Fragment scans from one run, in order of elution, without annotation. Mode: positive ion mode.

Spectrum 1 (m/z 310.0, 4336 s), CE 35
```
267.7=21
309.7=999
```

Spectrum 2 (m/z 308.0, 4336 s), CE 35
```
265.6=16
307.7=999
```

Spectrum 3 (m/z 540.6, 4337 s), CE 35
```
326.9=129
522.8=111
534.7=999
535.5=54
```

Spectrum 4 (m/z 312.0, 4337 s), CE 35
```
269.7=16
311.7=999
```

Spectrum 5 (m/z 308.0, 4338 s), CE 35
```
265.6=18
307.7=999
```

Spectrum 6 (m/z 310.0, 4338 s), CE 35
```
239.0=1
267.7=19
268.7=1
274.0=1
281.8=2
291.7=3
301.0=1
309.7=999
```

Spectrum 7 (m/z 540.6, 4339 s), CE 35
```
326.9=106
522.8=109
534.7=999
```

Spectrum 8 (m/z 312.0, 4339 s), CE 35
```
194.8=1
269.7=14
270.7=3
282.9=1
283.8=3
288.8=1
293.7=7
294.9=1
301.7=1
311.7=999
```

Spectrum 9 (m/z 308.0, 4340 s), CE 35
```
265.6=12
266.8=1
272.7=1
277.9=1
279.8=4
280.9=1
288.9=1
290.1=1
290.8=1
307.6=999
```

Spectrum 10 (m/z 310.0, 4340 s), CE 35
```
267.7=16
309.7=999
```

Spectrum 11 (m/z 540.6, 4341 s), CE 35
```
326.9=110
522.9=93
534.7=999
```

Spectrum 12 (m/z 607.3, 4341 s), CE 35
```
607.0=999
```

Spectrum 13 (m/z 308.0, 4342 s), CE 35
```
265.7=16
307.7=999
```

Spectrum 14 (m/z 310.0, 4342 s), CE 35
```
267.7=19
309.7=999
```

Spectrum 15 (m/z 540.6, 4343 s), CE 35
```
326.8=109
522.9=101
534.7=999
```

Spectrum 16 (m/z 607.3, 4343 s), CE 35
```
607.0=999
```

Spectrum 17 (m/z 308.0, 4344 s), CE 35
```
265.7=16
307.7=999
```

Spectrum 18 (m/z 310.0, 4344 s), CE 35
```
245.8=1
251.8=1
267.6=19
268.8=1
281.7=2
291.9=3
292.9=1
309.6=999
```

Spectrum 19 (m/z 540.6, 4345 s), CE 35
```
326.8=111
522.8=98
534.7=999
```

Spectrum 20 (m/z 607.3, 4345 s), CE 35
```
607.0=999
```

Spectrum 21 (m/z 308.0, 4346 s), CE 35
```
230.0=1
244.0=1
265.6=16
271.8=1
287.2=1
289.8=1
290.7=1
307.6=999
```

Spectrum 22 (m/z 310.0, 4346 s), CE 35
```
239.9=1
241.9=1
267.7=19
268.7=1
281.8=3
282.7=1
291.0=1
291.9=2
300.3=1
309.6=999
```

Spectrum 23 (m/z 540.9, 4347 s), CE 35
```
326.9=88
522.8=92
534.8=999
```

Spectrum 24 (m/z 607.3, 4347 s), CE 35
```
395.0=7
607.0=999
```

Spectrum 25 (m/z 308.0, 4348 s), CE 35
```
265.7=19
307.7=999
```

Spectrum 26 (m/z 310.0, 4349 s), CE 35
```
245.9=1
267.7=20
268.8=1
273.9=1
281.9=3
309.6=999
```

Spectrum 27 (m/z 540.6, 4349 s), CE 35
```
326.9=107
522.8=89
534.7=999
```

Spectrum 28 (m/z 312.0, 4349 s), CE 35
```
269.6=20
293.7=8
311.7=999
```

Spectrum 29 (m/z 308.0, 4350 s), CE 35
```
234.0=1
239.8=1
262.0=1
265.6=18
272.0=1
279.8=2
289.8=2
290.8=1
307.6=999
```

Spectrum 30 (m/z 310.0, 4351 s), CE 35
```
241.8=1
251.9=1
267.6=18
268.7=1
281.8=3
289.0=1
292.0=2
292.9=1
309.6=999
```

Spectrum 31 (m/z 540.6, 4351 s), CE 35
```
326.9=140
522.8=130
525.4=21
534.7=999
535.9=30
```

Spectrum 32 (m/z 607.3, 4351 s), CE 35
```
396.0=6
607.0=999
```

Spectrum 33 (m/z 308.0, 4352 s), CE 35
```
265.7=18
279.7=3
280.8=1
289.9=1
291.0=1
307.7=999
```

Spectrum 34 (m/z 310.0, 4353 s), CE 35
```
267.7=19
309.7=999
```

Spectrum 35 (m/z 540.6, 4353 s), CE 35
```
326.9=100
522.9=91
525.3=21
534.8=999
```

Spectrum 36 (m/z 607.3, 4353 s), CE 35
```
395.1=6
607.0=999
```

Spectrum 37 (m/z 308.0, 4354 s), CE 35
```
265.6=18
279.8=2
289.8=1
298.8=1
307.6=999
```

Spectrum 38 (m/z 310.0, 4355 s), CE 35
```
267.8=18
268.8=1
274.0=1
281.7=2
288.8=1
291.9=2
301.2=1
309.6=999
```

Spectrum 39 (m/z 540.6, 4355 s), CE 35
```
326.9=117
522.8=116
534.7=999
```

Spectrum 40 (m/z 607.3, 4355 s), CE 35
```
607.0=999
```

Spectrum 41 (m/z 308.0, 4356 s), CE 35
```
265.6=17
307.7=999
```

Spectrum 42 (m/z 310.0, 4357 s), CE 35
```
267.6=18
309.7=999
```

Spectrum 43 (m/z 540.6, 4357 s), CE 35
```
326.9=111
522.9=84
534.7=999
```

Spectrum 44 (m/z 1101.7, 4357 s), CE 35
```
485.0=72
486.0=99
647.0=104
647.9=148
665.0=668
666.0=999
892.2=123
893.0=207
1044.2=525
1084.2=514
```

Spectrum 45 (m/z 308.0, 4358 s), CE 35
```
243.9=1
265.7=15
279.8=1
289.8=1
290.9=1
307.6=999
```

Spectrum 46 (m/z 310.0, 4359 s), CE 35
```
267.7=19
281.7=3
289.3=1
291.8=2
309.7=999
```

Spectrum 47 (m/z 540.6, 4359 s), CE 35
```
326.9=111
522.8=108
534.7=999
536.1=35
```

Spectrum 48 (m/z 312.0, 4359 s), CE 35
```
152.9=1
264.2=1
266.8=1
269.6=14
283.7=3
291.3=1
293.9=4
294.9=1
302.3=1
311.7=999
```

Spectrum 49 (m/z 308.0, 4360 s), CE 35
```
265.7=15
307.7=999
```

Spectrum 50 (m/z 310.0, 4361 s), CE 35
```
267.7=16
309.7=999
```

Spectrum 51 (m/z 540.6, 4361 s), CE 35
```
326.9=89
522.7=93
534.7=999
```

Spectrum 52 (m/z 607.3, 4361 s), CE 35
```
607.0=999
```

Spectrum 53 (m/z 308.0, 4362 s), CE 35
```
265.6=18
307.7=999
```

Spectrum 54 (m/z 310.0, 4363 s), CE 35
```
267.7=15
309.7=999
```

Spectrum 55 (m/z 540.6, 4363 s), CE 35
```
326.9=122
522.8=105
534.7=999
535.6=35
```

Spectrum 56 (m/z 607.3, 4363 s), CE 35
```
607.0=999
```

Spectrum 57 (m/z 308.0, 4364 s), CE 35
```
265.7=17
307.7=999
```

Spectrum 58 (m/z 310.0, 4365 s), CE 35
```
267.7=20
269.0=1
281.7=2
292.0=1
292.7=1
309.6=999
```

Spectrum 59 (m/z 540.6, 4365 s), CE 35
```
326.9=103
522.8=111
534.7=999
```

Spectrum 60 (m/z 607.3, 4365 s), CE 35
```
607.0=999
```

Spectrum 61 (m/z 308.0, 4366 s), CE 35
```
150.9=1
243.8=1
248.8=1
265.6=13
279.8=1
280.7=1
290.2=1
307.6=999
```

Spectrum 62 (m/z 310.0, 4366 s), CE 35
```
180.8=1
196.9=1
267.6=17
268.8=2
281.9=3
288.7=1
291.7=1
309.7=999
```

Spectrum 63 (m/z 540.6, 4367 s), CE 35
```
326.9=129
491.1=24
522.8=111
534.7=999
535.6=48
536.3=24
```

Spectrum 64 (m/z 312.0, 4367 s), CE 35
```
269.6=16
311.7=999
```

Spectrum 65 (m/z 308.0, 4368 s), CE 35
```
265.7=15
307.7=999
```

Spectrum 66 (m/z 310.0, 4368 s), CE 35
```
246.8=1
267.7=20
268.7=2
281.8=4
289.0=1
291.9=2
292.9=1
309.6=999
```

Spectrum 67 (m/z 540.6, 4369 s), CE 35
```
326.9=116
491.1=22
522.8=104
534.8=999
```

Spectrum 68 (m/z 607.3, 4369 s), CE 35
```
395.8=5
607.0=999
```

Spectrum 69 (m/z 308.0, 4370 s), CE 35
```
265.7=17
307.7=999
```

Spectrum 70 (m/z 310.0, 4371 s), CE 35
```
230.1=1
264.0=1
267.7=16
268.7=1
282.7=1
288.9=1
291.1=1
291.9=1
309.7=999
```

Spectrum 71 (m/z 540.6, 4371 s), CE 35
```
326.9=119
522.8=102
534.7=999
536.2=22
```

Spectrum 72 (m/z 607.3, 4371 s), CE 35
```
607.0=999
```

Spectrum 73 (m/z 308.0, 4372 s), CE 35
```
265.7=22
307.7=999
```

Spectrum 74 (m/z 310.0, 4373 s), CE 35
```
152.0=1
267.7=18
268.9=2
281.7=2
289.8=1
291.1=1
291.9=2
309.6=999
```

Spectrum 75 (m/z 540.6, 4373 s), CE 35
```
326.9=112
522.9=92
534.7=999
535.6=54
```

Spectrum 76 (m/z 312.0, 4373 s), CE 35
```
269.6=14
293.9=6
311.7=999
```

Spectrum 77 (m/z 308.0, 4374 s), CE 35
```
265.6=17
307.7=999
```

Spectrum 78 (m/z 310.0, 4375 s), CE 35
```
245.9=1
267.6=17
281.7=1
291.3=1
292.0=1
309.6=999
```

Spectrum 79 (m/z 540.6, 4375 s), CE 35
```
326.9=126
522.9=87
534.7=999
540.2=24
```

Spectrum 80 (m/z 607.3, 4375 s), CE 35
```
607.0=999
```

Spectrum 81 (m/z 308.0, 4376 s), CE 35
```
239.9=1
243.8=1
265.7=19
279.8=2
284.9=1
307.6=999
```

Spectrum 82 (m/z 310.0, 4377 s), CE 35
```
267.7=17
309.7=999
```

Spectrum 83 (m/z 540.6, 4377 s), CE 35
```
326.9=116
522.3=20
522.9=100
525.3=22
534.7=999
536.1=29
```

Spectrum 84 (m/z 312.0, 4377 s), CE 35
```
157.9=1
166.9=1
228.8=1
252.0=1
269.6=15
284.9=1
286.1=1
293.7=9
303.0=2
311.6=999
```

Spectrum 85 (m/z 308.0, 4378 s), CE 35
```
265.7=15
279.8=2
280.9=1
287.2=1
289.9=2
290.8=1
307.7=999
```

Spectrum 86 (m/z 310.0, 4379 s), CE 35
```
267.7=21
309.7=999
```

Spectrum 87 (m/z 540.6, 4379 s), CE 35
```
326.9=114
491.0=22
522.8=110
534.7=999
```

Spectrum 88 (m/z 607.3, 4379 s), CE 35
```
607.0=999
```

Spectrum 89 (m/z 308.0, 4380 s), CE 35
```
255.9=1
265.6=14
266.8=1
279.7=3
289.9=2
290.9=1
307.6=999
```

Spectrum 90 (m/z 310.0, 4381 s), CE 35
```
121.0=1
225.7=1
267.6=13
268.8=2
281.8=2
287.3=1
289.3=1
292.0=2
301.0=1
309.6=999
```

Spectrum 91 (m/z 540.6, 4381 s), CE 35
```
326.9=125
522.9=89
534.7=999
```

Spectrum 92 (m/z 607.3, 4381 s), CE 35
```
607.0=999
```

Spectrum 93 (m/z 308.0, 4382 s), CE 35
```
265.8=15
307.7=999
```

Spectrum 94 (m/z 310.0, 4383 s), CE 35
```
267.7=17
309.7=999
```

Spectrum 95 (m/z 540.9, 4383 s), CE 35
```
326.9=85
522.9=81
534.8=999
```

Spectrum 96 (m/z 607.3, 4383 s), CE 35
```
607.0=999
```

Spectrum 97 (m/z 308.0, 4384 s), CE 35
```
265.7=20
266.7=1
289.7=2
291.0=1
298.8=1
307.7=999
```

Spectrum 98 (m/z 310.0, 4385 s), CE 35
```
246.0=1
267.6=17
281.8=2
291.9=2
293.0=1
309.6=999
```

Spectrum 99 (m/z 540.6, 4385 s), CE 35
```
326.8=115
522.8=106
534.7=999
536.1=27
```

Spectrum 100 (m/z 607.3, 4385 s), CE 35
```
607.0=999
```

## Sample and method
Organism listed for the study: Solanum lycopersicum
Mass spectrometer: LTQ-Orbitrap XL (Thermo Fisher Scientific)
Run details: organism: Solanum lycopersicum; tissue: fruit; cultivar: Micro-Tom; ecotype: Micro-Tom; dev stage: stage 4 fruit
Project: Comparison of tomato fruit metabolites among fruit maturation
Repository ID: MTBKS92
